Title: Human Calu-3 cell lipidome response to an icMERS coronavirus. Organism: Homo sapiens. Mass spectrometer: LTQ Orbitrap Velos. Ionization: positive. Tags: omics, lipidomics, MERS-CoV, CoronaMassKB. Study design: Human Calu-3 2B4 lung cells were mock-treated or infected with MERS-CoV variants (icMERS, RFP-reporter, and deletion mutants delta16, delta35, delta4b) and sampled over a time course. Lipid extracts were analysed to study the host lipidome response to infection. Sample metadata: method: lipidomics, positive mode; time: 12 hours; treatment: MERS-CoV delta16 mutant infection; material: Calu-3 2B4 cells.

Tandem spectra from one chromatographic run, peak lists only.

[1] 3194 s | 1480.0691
m/z (Th) = 720.667, 721.673, 722.737, 723.738, 758.682, 759.613, 760.635, 761.719, 774.891, 1422.141
RA = 38, 85, 66, 18, 44, 70, 100, 20, 16, 12

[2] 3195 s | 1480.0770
m/z (Th) = 720.658, 721.692, 722.711, 735.797, 758.695, 759.689, 760.697, 772.722, 773.696, 1421.295
RA = 68, 78, 25, 9, 80, 100, 41, 10, 13, 10

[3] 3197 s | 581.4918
m/z (Th) = 185.159, 211.115, 267.257, 277.235, 279.277, 283.278, 525.385, 562.667, 563.581, 564.594
RA = 8, 6, 16, 6, 100, 9, 21, 8, 29, 9

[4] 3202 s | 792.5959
m/z (Th) = 184.026, 605.724, 606.718, 607.701, 649.663, 650.736, 651.669
RA = 53, 6, 12, 42, 10, 59, 100

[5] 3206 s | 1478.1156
m/z (Th) = 720.637, 734.656, 758.661, 772.650, 903.711, 941.727, 1419.141
RA = 85, 11, 100, 12, 5, 6, 7

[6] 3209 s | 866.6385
m/z (Th) = 611.442, 656.636, 682.719, 684.569, 782.793, 785.825, 808.769, 809.736, 849.798, 850.737
RA = 5, 18, 24, 10, 8, 6, 26, 100, 21, 5

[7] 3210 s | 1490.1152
m/z (Th) = 732.645, 746.700, 758.659, 772.691, 915.888, 941.787, 1431.246
RA = 96, 12, 100, 11, 4, 5, 8

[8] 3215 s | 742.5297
m/z (Th) = 146.982, 184.073, 313.274, 314.277, 315.280, 537.488, 559.470, 601.510, 683.462
RA = 18, 100, 8, 12, 6, 10, 10, 25, 4

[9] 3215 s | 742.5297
m/z (Th) = 184.019, 599.656, 600.692, 601.617, 683.577
RA = 8, 9, 15, 100, 22

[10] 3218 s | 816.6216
m/z (Th) = 184.073, 605.549, 631.566, 718.493
RA = 100, 12, 19, 11

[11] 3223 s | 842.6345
m/z (Th) = 183.982, 655.732, 656.857, 657.674, 783.683, 784.661
RA = 31, 8, 15, 100, 9, 21

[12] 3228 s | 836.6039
m/z (Th) = 184.013, 184.984, 185.976, 651.640
RA = 92, 23, 6, 100

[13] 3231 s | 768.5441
m/z (Th) = 146.982, 184.073, 185.077, 339.289, 340.293, 563.504, 585.485, 627.526, 670.475, 709.477
RA = 40, 100, 5, 5, 9, 21, 35, 37, 8, 11

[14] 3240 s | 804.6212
m/z (Th) = 605.672, 649.644, 745.645, 746.687
RA = 100, 18, 11, 19

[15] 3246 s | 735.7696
m/z (Th) = 184.073, 185.077, 252.269, 278.284, 350.246, 361.273, 368.389, 369.392, 376.262, 387.289
RA = 34, 5, 5, 5, 5, 12, 99, 100, 6, 28

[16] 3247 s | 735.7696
m/z (Th) = 350.244, 361.276, 368.427, 369.402, 376.241, 387.294, 718.547
RA = 17, 5, 100, 100, 21, 8, 5

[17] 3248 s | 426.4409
m/z (Th) = 202.226, 224.995, 259.214, 283.304, 353.244, 366.393, 370.392, 380.301, 408.421, 409.439
RA = 8, 10, 31, 8, 16, 12, 11, 17, 100, 72

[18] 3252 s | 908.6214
m/z (Th) = 355.090, 429.113, 430.062, 431.265, 504.466, 603.781, 848.483, 849.726, 890.806, 891.568
RA = 38, 39, 36, 33, 28, 28, 100, 40, 35, 40

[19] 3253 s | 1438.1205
m/z (Th) = 690.637, 691.770, 692.654, 706.680, 746.655, 747.648, 760.629, 929.734, 1379.123
RA = 7, 12, 100, 10, 76, 8, 15, 10, 5

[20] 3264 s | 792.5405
m/z (Th) = 184.064, 606.716, 607.722, 651.670
RA = 36, 7, 12, 100

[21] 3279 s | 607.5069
m/z (Th) = 261.268, 265.240, 266.247, 267.230, 279.248, 309.277, 551.414, 589.584
RA = 5, 4, 7, 5, 100, 5, 33, 15

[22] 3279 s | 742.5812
m/z (Th) = 184.016, 601.629, 682.603, 683.604
RA = 36, 100, 11, 6

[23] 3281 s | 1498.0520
m/z (Th) = 706.700, 716.465, 732.731, 746.698, 766.725, 767.816, 780.695, 782.823, 792.721, 949.643
RA = 7, 6, 80, 17, 100, 8, 19, 13, 13, 7

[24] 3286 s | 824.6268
m/z (Th) = 184.043, 185.068, 464.559, 625.653, 627.768, 639.699, 742.763, 765.735, 766.783, 806.775
RA = 37, 12, 8, 36, 9, 100, 9, 21, 67, 11

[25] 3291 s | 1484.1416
m/z (Th) = 716.609, 717.724, 718.626, 732.649, 766.597, 767.615, 780.637, 901.677, 949.764, 1425.165
RA = 8, 11, 100, 11, 80, 12, 15, 5, 9, 6

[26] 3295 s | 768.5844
m/z (Th) = 183.998, 184.983, 527.393, 627.623, 709.560
RA = 100, 17, 6, 12, 14

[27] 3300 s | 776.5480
m/z (Th) = 385.364, 386.319, 387.323, 390.349, 391.333, 392.331, 591.603, 635.661, 757.676, 758.660
RA = 17, 29, 17, 72, 100, 47, 5, 4, 7, 24

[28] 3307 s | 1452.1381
m/z (Th) = 692.671, 716.709, 717.802, 718.676, 732.709, 734.657, 748.670, 760.688, 917.716, 1393.236
RA = 5, 5, 8, 100, 12, 70, 14, 4, 12, 4

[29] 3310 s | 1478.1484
m/z (Th) = 718.664, 732.602, 734.630, 735.610, 743.660, 744.683, 760.631, 774.654, 943.685, 1419.144
RA = 100, 13, 21, 6, 8, 26, 76, 14, 10, 8

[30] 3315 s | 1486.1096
m/z (Th) = 667.670, 718.804, 726.602, 742.786, 744.746, 756.768, 758.894, 768.713, 782.749, 1427.441
RA = 23, 68, 25, 81, 83, 23, 18, 100, 25, 32

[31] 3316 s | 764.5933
m/z (Th) = 125.000, 184.073, 185.077, 186.078, 187.081
RA = 4, 100, 41, 42, 9

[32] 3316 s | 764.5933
m/z (Th) = 184.010, 185.004, 186.017, 187.007, 705.686
RA = 100, 50, 44, 10, 9

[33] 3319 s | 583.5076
m/z (Th) = 201.139, 203.229, 267.302, 269.253, 279.280, 285.261, 425.514, 491.584, 509.603, 565.636
RA = 6, 10, 7, 18, 100, 15, 8, 12, 8, 32

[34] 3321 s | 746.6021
m/z (Th) = 184.025, 185.005, 386.297, 481.299, 605.616, 623.614, 703.582
RA = 60, 10, 7, 4, 15, 8, 100

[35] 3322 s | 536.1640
m/z (Th) = 147.066, 149.045, 221.084, 281.051, 299.062, 326.966, 341.018, 344.976, 359.029, 415.037
RA = 14, 48, 14, 100, 70, 12, 15, 17, 11, 50

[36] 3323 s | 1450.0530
m/z (Th) = 364.318, 365.341, 584.684, 724.632, 725.685, 726.738, 760.819, 946.906, 947.921, 948.902
RA = 40, 15, 16, 79, 100, 28, 16, 12, 21, 15

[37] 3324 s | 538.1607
m/z (Th) = 149.045, 281.051, 282.051, 283.048, 299.062, 300.062, 301.059, 343.015, 417.035, 505.106
RA = 55, 79, 35, 87, 51, 25, 65, 17, 100, 24

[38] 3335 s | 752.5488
m/z (Th) = 364.313, 365.329, 366.303, 387.301, 388.347, 389.348, 390.336, 391.335, 392.325, 734.653
RA = 81, 100, 47, 22, 46, 32, 33, 48, 26, 53

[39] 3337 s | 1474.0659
m/z (Th) = 706.594, 731.943, 744.956, 750.619, 760.606, 769.033, 774.832, 972.939, 1110.983, 1414.990
RA = 51, 44, 85, 100, 88, 54, 47, 74, 58, 57

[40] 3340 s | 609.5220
m/z (Th) = 269.177, 277.240, 279.233, 281.054, 285.230, 305.286, 311.323, 355.070, 517.567, 591.584
RA = 8, 6, 100, 7, 6, 22, 7, 82, 6, 37

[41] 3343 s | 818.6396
m/z (Th) = 184.025, 552.567, 633.770, 677.602, 759.659, 760.736
RA = 100, 7, 27, 15, 23, 76

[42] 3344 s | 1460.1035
m/z (Th) = 702.779, 718.846, 732.880, 744.905, 760.886, 770.962, 772.959, 884.859, 885.825, 1403.451
RA = 6, 22, 8, 13, 7, 5, 4, 95, 100, 7

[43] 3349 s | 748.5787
m/z (Th) = 184.021, 364.287, 385.323, 607.642, 704.608, 705.618, 730.639
RA = 100, 50, 21, 4, 6, 12, 8

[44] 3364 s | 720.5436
m/z (Th) = 184.073, 185.077, 186.077, 579.526
RA = 100, 17, 5, 16

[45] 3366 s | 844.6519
m/z (Th) = 184.049, 659.789, 703.647, 784.745, 785.720, 786.740
RA = 5, 16, 10, 7, 22, 100

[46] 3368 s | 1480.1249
m/z (Th) = 718.855, 719.750, 720.725, 732.822, 748.893, 760.847, 761.843, 762.689, 787.831, 1421.307
RA = 74, 100, 100, 56, 34, 91, 71, 79, 32, 42

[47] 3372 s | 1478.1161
m/z (Th) = 692.627, 717.785, 718.722, 732.868, 748.761, 760.758, 774.709, 786.710, 943.696, 1419.197
RA = 35, 11, 100, 9, 7, 72, 17, 18, 15, 11

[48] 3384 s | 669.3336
m/z (Th) = 277.320, 295.334, 340.053, 650.907, 652.299
RA = 11, 92, 30, 6, 100

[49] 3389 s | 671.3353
m/z (Th) = 277.135, 295.286, 296.297, 297.338, 340.061, 341.067, 342.078, 652.520, 653.761, 654.393
RA = 7, 73, 25, 30, 16, 7, 18, 10, 31, 100

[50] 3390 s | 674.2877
m/z (Th) = 200.921, 244.169, 311.258, 348.085, 364.258, 375.753, 485.742, 519.585, 651.179, 674.289
RA = 5, 6, 75, 5, 10, 5, 5, 6, 5, 100

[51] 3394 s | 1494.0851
m/z (Th) = 732.730, 733.658, 734.637, 735.739, 748.667, 760.621, 761.651, 762.703, 774.697, 775.745
RA = 12, 31, 100, 52, 19, 77, 68, 12, 16, 10

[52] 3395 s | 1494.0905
m/z (Th) = 732.586, 733.653, 734.647, 748.743, 760.642, 761.657, 762.659, 774.622, 775.736, 943.725
RA = 43, 52, 67, 12, 100, 32, 9, 15, 11, 10

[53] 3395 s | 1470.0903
m/z (Th) = 363.392, 603.648, 692.651, 726.532, 736.868, 744.673, 764.631, 794.663, 861.868, 966.959
RA = 32, 100, 20, 45, 16, 43, 17, 18, 17, 22

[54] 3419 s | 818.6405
m/z (Th) = 184.026, 633.698, 635.643, 677.679, 759.652, 775.611
RA = 15, 59, 5, 22, 100, 13

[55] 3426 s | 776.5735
m/z (Th) = 184.001, 184.999, 186.018, 387.301, 390.312, 392.385, 418.341, 591.699, 635.680, 758.632
RA = 95, 20, 6, 28, 100, 8, 6, 9, 5, 15

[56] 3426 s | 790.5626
m/z (Th) = 120.966, 125.000, 164.008, 184.073, 185.077, 186.078, 341.305, 649.517
RA = 14, 8, 11, 100, 26, 20, 5, 12

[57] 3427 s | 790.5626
m/z (Th) = 184.015, 605.653, 649.639, 731.629, 747.579
RA = 12, 100, 23, 7, 23

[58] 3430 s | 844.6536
m/z (Th) = 184.073, 310.004, 659.597
RA = 100, 12, 18

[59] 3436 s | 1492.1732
m/z (Th) = 718.642, 732.678, 744.676, 745.715, 746.681, 748.686, 774.677, 788.700, 957.746, 1433.194
RA = 84, 14, 7, 8, 9, 5, 100, 16, 8, 6

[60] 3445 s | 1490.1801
m/z (Th) = 744.685, 745.699, 746.690, 758.722, 759.739, 927.724, 928.743, 1430.279
RA = 85, 100, 24, 13, 16, 5, 8, 4

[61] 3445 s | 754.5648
m/z (Th) = 364.296, 365.268, 366.250, 389.335, 390.318, 391.297, 613.641, 695.612, 735.691, 736.638
RA = 82, 100, 48, 23, 50, 32, 12, 10, 11, 39

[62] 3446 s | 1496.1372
m/z (Th) = 125.000, 184.073, 185.077, 186.077, 233.869, 286.025, 395.788, 638.219, 651.400, 662.836
RA = 13, 100, 18, 6, 4, 5, 5, 5, 5, 5

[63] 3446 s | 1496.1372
m/z (Th) = 720.676, 721.721, 722.827, 723.681, 735.787, 774.721, 775.703, 776.827, 777.852, 1125.039
RA = 46, 100, 84, 25, 28, 25, 73, 76, 22, 24

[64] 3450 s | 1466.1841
m/z (Th) = 720.680, 721.646, 722.661, 734.759, 735.672, 744.635, 745.626, 746.647, 759.742, 760.731
RA = 100, 97, 28, 13, 10, 47, 69, 50, 13, 9

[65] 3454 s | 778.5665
m/z (Th) = 385.304, 386.310, 387.319, 389.344, 390.307, 392.339, 393.335, 394.331, 759.677, 760.675
RA = 20, 31, 18, 19, 59, 67, 100, 42, 14, 44

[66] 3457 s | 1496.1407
m/z (Th) = 720.653, 721.668, 722.672, 746.764, 747.698, 748.722, 749.686, 774.706, 775.684, 776.657
RA = 94, 98, 34, 35, 82, 100, 49, 57, 83, 24

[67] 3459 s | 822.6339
m/z (Th) = 184.013, 185.005, 639.668, 763.644
RA = 100, 10, 6, 33

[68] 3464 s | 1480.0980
m/z (Th) = 720.710, 733.702, 734.687, 746.793, 747.788, 748.729, 760.728, 761.703, 774.799, 943.820
RA = 100, 13, 25, 53, 12, 9, 65, 11, 11, 11

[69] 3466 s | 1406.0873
m/z (Th) = 339.367, 364.334, 561.766, 562.723, 702.659, 703.687, 704.784, 925.061, 926.064, 927.003
RA = 19, 68, 11, 24, 67, 100, 34, 11, 21, 17

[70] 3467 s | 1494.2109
m/z (Th) = 98.984, 125.000, 184.073, 185.077
RA = 4, 13, 100, 12

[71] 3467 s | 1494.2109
m/z (Th) = 746.695, 747.708, 748.685, 760.725, 761.728, 762.715, 929.685, 930.738, 1434.245
RA = 84, 100, 25, 12, 15, 4, 6, 9, 4

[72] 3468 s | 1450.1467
m/z (Th) = 704.746, 732.730, 744.613, 746.680, 747.681, 748.686
RA = 6, 10, 6, 56, 100, 76

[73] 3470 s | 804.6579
m/z (Th) = 385.334, 386.323, 418.349, 419.374, 420.414, 605.656, 619.812, 663.636, 746.743, 786.777
RA = 6, 9, 20, 30, 14, 100, 8, 5, 42, 8

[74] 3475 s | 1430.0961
m/z (Th) = 339.267, 364.271, 390.314, 391.286, 702.698, 703.715, 728.639, 729.682, 950.887, 952.004
RA = 22, 26, 48, 10, 69, 24, 100, 57, 37, 31

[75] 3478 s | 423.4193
m/z (Th) = 331.382, 349.406, 351.398, 369.438
RA = 4, 13, 4, 100

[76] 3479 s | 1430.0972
m/z (Th) = 339.270, 364.225, 390.271, 561.549, 587.676, 702.537, 728.544, 950.793
RA = 18, 19, 36, 10, 14, 58, 100, 42

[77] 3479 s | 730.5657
m/z (Th) = 184.073, 339.289, 340.293, 341.295, 390.278, 391.280, 392.283, 730.574
RA = 65, 58, 100, 63, 8, 15, 10, 5

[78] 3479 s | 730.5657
m/z (Th) = 339.319, 340.313, 341.294, 390.310, 391.297, 392.295, 711.634, 712.635
RA = 14, 21, 13, 64, 100, 60, 6, 31

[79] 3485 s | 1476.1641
m/z (Th) = 718.779, 730.712, 732.734, 744.844, 746.832, 748.780, 758.715, 760.739, 772.781, 784.918
RA = 20, 24, 70, 100, 37, 16, 36, 13, 22, 16

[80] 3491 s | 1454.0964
m/z (Th) = 364.320, 392.318, 393.399, 611.629, 702.663, 752.625, 753.704, 952.989, 974.893, 975.966
RA = 17, 40, 10, 11, 48, 100, 44, 16, 12, 10

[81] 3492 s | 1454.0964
m/z (Th) = 361.283, 364.252, 392.314, 561.583, 611.663, 702.565, 752.564, 952.855, 974.825
RA = 9, 11, 30, 6, 10, 37, 100, 15, 13

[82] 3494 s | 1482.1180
m/z (Th) = 720.795, 721.735, 734.766, 735.738, 746.724, 747.748, 748.777, 760.753, 761.729, 762.697
RA = 42, 45, 68, 71, 57, 100, 78, 39, 31, 47

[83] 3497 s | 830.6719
m/z (Th) = 183.978, 445.419, 605.643, 631.651, 645.672, 689.625, 771.648, 772.906, 787.685, 812.813
RA = 55, 13, 23, 100, 85, 30, 61, 13, 17, 20

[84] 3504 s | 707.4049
m/z (Th) = 183.994, 321.977, 333.357, 351.322, 565.618, 566.700, 583.625, 609.618, 689.822, 690.462
RA = 49, 36, 20, 100, 11, 18, 11, 11, 23, 53

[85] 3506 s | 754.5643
m/z (Th) = 361.286, 362.292, 363.311, 390.283, 392.355, 393.320, 394.312, 613.595, 735.689, 736.643
RA = 16, 24, 17, 5, 68, 100, 58, 12, 4, 29

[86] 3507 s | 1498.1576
m/z (Th) = 734.731, 735.753, 736.829, 737.655, 749.710, 762.687, 763.772, 764.728, 778.749, 946.714
RA = 59, 100, 40, 16, 38, 44, 35, 32, 19, 12

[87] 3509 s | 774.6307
m/z (Th) = 183.989, 184.981, 185.996, 633.586, 651.544, 731.572
RA = 100, 18, 5, 8, 4, 46

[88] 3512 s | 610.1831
m/z (Th) = 149.045, 221.084, 239.095, 266.999, 281.051, 285.010, 299.062, 355.070, 400.985, 415.037
RA = 14, 31, 10, 10, 20, 21, 14, 100, 15, 10

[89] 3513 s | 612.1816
m/z (Th) = 149.045, 221.084, 281.051, 285.010, 287.007, 355.070, 356.070, 357.068, 402.983, 417.035
RA = 24, 40, 20, 22, 16, 75, 50, 100, 18, 15

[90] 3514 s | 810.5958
m/z (Th) = 146.982, 184.074, 467.254, 605.551, 627.533, 628.537, 751.525, 810.599
RA = 100, 39, 5, 53, 85, 6, 27, 11

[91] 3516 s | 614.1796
m/z (Th) = 149.045, 221.084, 223.081, 283.048, 287.007, 356.071, 357.068, 358.068, 359.065, 404.981
RA = 26, 30, 34, 26, 38, 24, 100, 43, 60, 21

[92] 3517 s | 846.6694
m/z (Th) = 184.016, 661.797, 705.603, 786.871, 787.677, 788.824
RA = 20, 29, 5, 11, 54, 100

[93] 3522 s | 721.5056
m/z (Th) = 184.047, 185.061, 579.716, 580.743, 581.635, 663.625
RA = 100, 15, 4, 13, 20, 10

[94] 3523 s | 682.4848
m/z (Th) = 279.237, 311.318, 492.710, 537.679, 558.617, 559.808, 627.758, 643.874, 664.942, 665.702
RA = 11, 12, 10, 12, 14, 15, 9, 31, 100, 73

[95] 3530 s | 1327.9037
m/z (Th) = 495.348, 496.340, 551.402, 552.427, 607.496, 608.552, 609.499, 663.608, 664.596, 665.605
RA = 20, 26, 24, 27, 23, 34, 17, 59, 100, 50

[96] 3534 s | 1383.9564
m/z (Th) = 787.734, 788.723, 810.704, 814.834, 815.681, 816.703, 1008.010, 1196.094, 1291.973, 1365.137
RA = 10, 66, 15, 88, 100, 58, 10, 11, 20, 12

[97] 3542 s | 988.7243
m/z (Th) = 309.263, 327.265, 566.476, 627.680, 646.601, 665.054, 788.705, 808.982, 826.858, 970.975
RA = 36, 24, 23, 32, 29, 23, 37, 31, 30, 100

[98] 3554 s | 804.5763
m/z (Th) = 387.337, 392.337, 413.340, 418.383, 444.362, 446.422, 605.667, 619.676, 746.687, 786.720
RA = 8, 13, 6, 24, 7, 10, 100, 10, 5, 6

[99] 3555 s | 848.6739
m/z (Th) = 183.988, 649.674, 663.717, 665.622, 707.760, 747.675, 766.841, 789.677, 790.765, 830.795
RA = 100, 12, 10, 7, 59, 26, 10, 37, 16, 8

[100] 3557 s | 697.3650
m/z (Th) = 305.325, 323.337, 340.061, 678.843, 680.255
RA = 20, 100, 29, 5, 83

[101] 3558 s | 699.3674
m/z (Th) = 280.343, 323.332, 324.404, 325.398, 340.052, 341.097, 342.039, 680.420, 681.343, 682.372
RA = 8, 60, 36, 34, 10, 8, 17, 9, 13, 100

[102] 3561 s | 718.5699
m/z (Th) = 184.027, 340.336, 378.357, 379.326, 380.313, 392.360, 393.385, 394.344, 577.631, 700.696
RA = 100, 24, 75, 100, 46, 26, 36, 18, 65, 30

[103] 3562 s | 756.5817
m/z (Th) = 146.982, 184.073, 363.290, 364.293, 365.296, 392.295, 393.297, 394.298, 697.516, 756.589
RA = 10, 13, 59, 100, 65, 11, 16, 9, 26, 8

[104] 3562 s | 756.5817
m/z (Th) = 363.338, 364.353, 365.337, 392.374, 393.373, 394.326, 615.690, 697.621, 737.720, 738.710
RA = 20, 38, 27, 75, 100, 53, 16, 30, 8, 28

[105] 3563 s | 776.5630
m/z (Th) = 183.981, 385.299, 392.317, 414.292, 591.639, 635.642, 653.651, 732.727, 733.587
RA = 27, 6, 17, 8, 8, 14, 7, 5, 100

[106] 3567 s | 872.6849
m/z (Th) = 184.071, 309.341, 687.723, 731.780, 771.727, 812.765, 813.751, 814.789, 854.973, 855.693
RA = 8, 39, 100, 46, 13, 16, 26, 46, 13, 9

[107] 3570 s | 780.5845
m/z (Th) = 388.316, 390.329, 392.359, 393.324, 394.301, 418.352, 421.359, 639.630, 721.580, 762.667
RA = 29, 22, 72, 91, 35, 57, 16, 100, 35, 35

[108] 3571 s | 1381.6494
m/z (Th) = 769.921, 810.590, 814.847, 815.933, 836.925, 883.989, 1016.053, 1155.896, 1278.981, 1322.428
RA = 15, 17, 100, 58, 18, 21, 38, 21, 16, 21

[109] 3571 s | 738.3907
m/z (Th) = 294.287, 295.272, 378.328, 400.338, 597.646, 695.557
RA = 10, 12, 8, 6, 4, 100

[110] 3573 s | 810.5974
m/z (Th) = 146.982, 184.074, 467.254, 605.551, 627.532, 751.525, 810.600
RA = 100, 36, 6, 53, 75, 20, 7

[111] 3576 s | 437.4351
m/z (Th) = 345.390, 363.396, 365.379, 383.404
RA = 4, 15, 4, 100

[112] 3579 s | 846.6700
m/z (Th) = 183.989, 660.821, 661.730, 705.721, 787.688, 788.758, 803.666
RA = 6, 4, 100, 22, 21, 15, 13

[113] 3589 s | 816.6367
m/z (Th) = 184.031, 185.007, 186.019, 631.689, 757.648
RA = 100, 26, 10, 5, 10

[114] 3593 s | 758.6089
m/z (Th) = 184.023, 281.041, 429.159, 503.166, 504.396, 617.710, 698.671, 699.675
RA = 100, 12, 9, 14, 6, 26, 7, 5

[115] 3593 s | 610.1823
m/z (Th) = 147.066, 149.045, 221.084, 239.095, 266.999, 281.051, 285.010, 299.062, 355.070, 400.984
RA = 16, 49, 72, 22, 48, 53, 94, 39, 100, 42

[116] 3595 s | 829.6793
m/z (Th) = 183.993, 630.642, 667.725, 770.740, 786.736, 811.744
RA = 100, 14, 7, 4, 8, 37

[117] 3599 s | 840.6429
m/z (Th) = 184.002, 633.806, 655.032, 655.691, 781.669, 797.664
RA = 100, 4, 5, 84, 10, 5

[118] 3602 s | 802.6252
m/z (Th) = 183.996, 414.356, 603.618, 617.737, 640.724, 661.700, 679.627, 758.767, 759.636
RA = 75, 6, 14, 5, 18, 18, 9, 11, 100
